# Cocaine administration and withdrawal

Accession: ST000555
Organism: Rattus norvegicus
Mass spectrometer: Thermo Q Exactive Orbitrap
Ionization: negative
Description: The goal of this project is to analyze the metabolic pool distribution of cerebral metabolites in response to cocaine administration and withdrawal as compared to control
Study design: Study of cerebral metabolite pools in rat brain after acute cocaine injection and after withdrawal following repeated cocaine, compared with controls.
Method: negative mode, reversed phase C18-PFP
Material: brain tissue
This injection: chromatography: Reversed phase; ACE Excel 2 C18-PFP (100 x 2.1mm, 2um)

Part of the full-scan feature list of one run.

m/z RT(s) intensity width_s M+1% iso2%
293.4 326 6.6e5 2 33 -
112.0 326 1.5e5 3 - -
367.8 326 1.2e5 2 - -
586.6 326 1.9e6 2 - -
267.3 326 8.0e5 2 - -
549.0 326 6.1e5 2 - -
574.9 326 2.4e5 2 - -
648.5 326 7.4e4 2 - -
889.2 326 1.7e5 2 - -
628.1 326 1.5e5 2 - -
614.2 327 7.1e5 4 - -
896.8 327 6.8e4 4 - -
281.3 327 1.8e8 3 18 2
562.9 327 9.2e7 2 32 6
562.0 327 1.5e7 2 - -
585.5 327 1.2e6 2 - -
327.0 327 1.1e6 4 - -
326.3 327 2.3e5 4 - -
616.2 327 9.5e4 2 - -
627.0 328 2.3e5 3 - -
728.1 328 1.6e5 2 - -
685.1 328 1.4e5 4 - -
949.3 328 8.4e4 1 - -
393.8 328 6.2e4 4 - -
498.3 328 1.6e6 1 29 -
355.4 328 2.2e5 1 27 -
451.4 328 1.5e5 1 - -
687.3 328 8.1e4 2 - -
727.3 328 7.7e4 2 - -
353.2 328 7.2e4 6 - -
550.9 328 3.5e6 2 31 7
640.3 328 2.1e6 2 35 8
602.7 328 3.1e5 3 - -
612.7 329 1.4e6 2 51 -
474.4 329 5.6e5 4 25 -
611.7 329 2.1e5 2 - -
331.3 329 1.8e7 2 23 3
662.8 329 6.0e5 2 - -
601.1 329 3.2e5 2 53 -
279.3 329 2.2e5 6 - -
248.2 329 2.1e5 2 15 -
302.5 329 1.0e5 2 - -
664.2 329 9.2e4 3 32 -
415.0 329 7.2e4 2 - -
299.3 329 6.1e4 3 - -
247.4 329 5.7e4 2 - -
253.3 330 1.6e5 6 - -
450.3 330 1.5e6 2 21 5
319.3 330 1.0e6 2 17 -
205.2 330 8.5e5 2 16 -
901.1 330 2.0e5 2 51 20
923.3 330 5.9e4 1 - -
895.4 330 5.2e4 1 - -
269.3 331 2.2e7 3 17 2
307.3 331 1.1e7 2 21 3
538.9 331 9.3e5 2 37 9
577.1 331 4.1e5 2 - -
578.1 331 2.9e5 2 - -
339.3 331 1.6e5 2 22 -
588.8 331 1.4e5 3 54 -
315.0 331 1.0e5 5 - -
501.4 331 6.9e4 2 - -
951.1 331 5.3e4 3 82 -
614.9 331 1.9e5 4 - -
352.9 331 9.5e4 2 - -
237.3 331 6.5e4 2 - -
564.6 331 5.5e4 2 44 -
476.2 332 6.7e5 2 26 -
349.3 332 5.5e4 2 29 -
357.3 332 1.2e6 2 29 5
874.8 332 9.3e4 1 - -
435.4 332 9.2e4 1 - -
875.6 332 9.1e4 4 - -
915.1 332 5.3e4 3 40 -
871.4 332 2.1e5 2 42 -
112.0 332 1.2e5 7 7 -
893.4 332 6.0e4 2 47 -
341.0 333 7.5e4 2 34 -
599.3 333 5.3e4 3 - -
295.3 333 7.5e6 2 20 3
500.3 333 1.5e6 2 25 5
590.9 333 6.5e4 1 - -
977.2 333 8.3e4 2 77 -
394.3 334 5.3e4 1 - -
318.5 334 3.4e7 2 19 2
476.3 334 3.3e6 2 24 5
636.8 334 1.4e6 2 - -
953.1 334 3.7e5 2 82 -
614.2 334 2.7e5 1 - -
976.7 334 1.2e5 2 - -
559.5 334 1.1e5 2 50 -
634.8 334 1.0e5 3 - -
315.6 334 9.0e4 3 - -
764.3 334 8.0e4 3 - -
351.4 334 6.5e4 3 - -
317.5 334 7.7e6 2 - -
637.5 334 2.5e6 1 25 6
364.3 334 4.1e5 2 17 9
634.3 334 8.5e4 3 - -
578.9 334 6.7e4 5 - -
602.1 335 2.7e6 2 39 -
333.4 335 4.2e5 2 20 -
601.1 335 3.1e5 2 - -
897.4 335 2.0e5 2 - -
600.1 335 1.3e5 2 - -
824.3 335 6.2e5 1 36 12
616.0 335 5.7e5 2 35 12
759.7 335 8.8e4 2 - -
729.1 335 7.1e4 2 - -
920.6 335 6.2e4 3 - -
582.7 335 5.5e4 2 - -
283.3 336 8.0e7 2 19 2
566.9 336 1.8e7 2 26 6
565.9 336 2.2e6 2 - -
328.9 336 5.6e5 2 27 -
615.3 336 3.4e5 2 - -
564.5 336 1.2e5 3 - -
590.6 336 1.1e5 1 - -
606.4 336 9.4e4 1 - -
381.1 336 8.2e4 2 - -
395.6 336 6.0e4 3 - -
890.6 336 5.8e4 2 - -
464.4 336 1.6e5 2 - -
589.6 336 1.1e5 2 - -
526.4 336 6.9e4 3 - -
305.3 336 5.8e4 2 16 23
367.2 336 5.7e4 4 - -
213.2 336 5.4e4 2 - -
366.9 336 6.3e4 3 - -
554.0 336 6.3e4 2 - -
249.3 336 5.7e4 2 - -
280.3 336 5.3e4 4 - -
323.0 337 6.6e4 3 - -
800.3 337 6.4e4 1 55 -
592.0 337 1.9e5 2 45 12
578.0 337 1.9e5 2 - -
835.5 338 2.7e5 7 62 -
923.4 338 8.3e4 2 31 -
309.3 338 1.0e7 2 20 3
359.3 338 3.3e5 2 30 5
618.9 338 1.6e5 2 49 17
363.2 339 4.8e5 2 25 5
275.3 339 3.0e5 2 18 -
257.3 339 1.3e5 2 26 -
957.3 339 8.8e4 2 56 -
392.9 339 7.8e4 2 30 -
561.6 339 6.5e4 3 33 -
956.6 339 6.2e4 3 - -
354.9 339 6.1e4 2 28 -
478.3 339 1.6e6 2 26 5
345.3 339 3.1e5 37 - -
295.3 339 2.8e5 2 - -
219.2 339 1.2e5 3 - -
289.2 339 9.1e4 2 17 -
659.2 339 8.0e4 3 - -
559.5 339 7.0e4 22 - -
901.2 339 5.9e4 4 - -
885.6 339 5.5e4 6 - -
381.0 339 5.2e4 2 - -
971.1 340 9.5e4 2 31 -
568.0 340 5.7e5 2 29 10
554.0 340 4.9e5 2 29 7
618.1 340 1.2e5 2 - -
452.3 340 6.1e5 2 26 5
297.3 341 1.1e6 2 20 -
594.0 341 1.5e5 2 37 -
580.1 342 1.2e5 2 47 11
875.1 342 1.0e5 2 57 -
335.4 343 1.3e5 2 26 8
979.4 343 9.9e4 3 53 15
956.5 343 2.4e5 2 - -
346.4 343 7.5e4 45 - -
478.3 344 7.0e6 2 26 5
297.3 344 1.1e6 2 24 7
957.1 344 1.1e6 2 51 15
251.3 344 7.6e4 4 - -
695.4 344 4.6e5 2 47 16
618.0 344 6.1e5 3 29 8
604.0 344 3.7e5 2 24 11
617.3 344 8.8e4 2 - -
594.0 346 9.6e5 2 25 6
580.0 346 8.3e5 2 26 8
564.5 346 9.1e4 12 41 -
433.3 346 5.7e4 2 - -
601.8 346 5.5e4 2 - -
418.7 346 4.4e5 2 24 6
315.2 346 3.2e5 2 23 -
407.1 346 2.7e5 2 31 11
417.6 346 7.8e4 3 - -
403.3 346 5.9e4 3 34 -
389.2 346 2.7e6 2 23 5
283.2 346 1.5e6 2 23 4
301.2 346 1.0e6 2 18 -
375.1 346 3.5e5 2 21 5
406.4 346 1.2e5 2 - -
323.4 346 1.2e5 2 22 20
492.3 346 1.0e5 2 27 8
239.3 346 6.1e4 2 15 -
663.8 346 6.0e4 3 39 -
759.6 347 5.3e4 8 - -
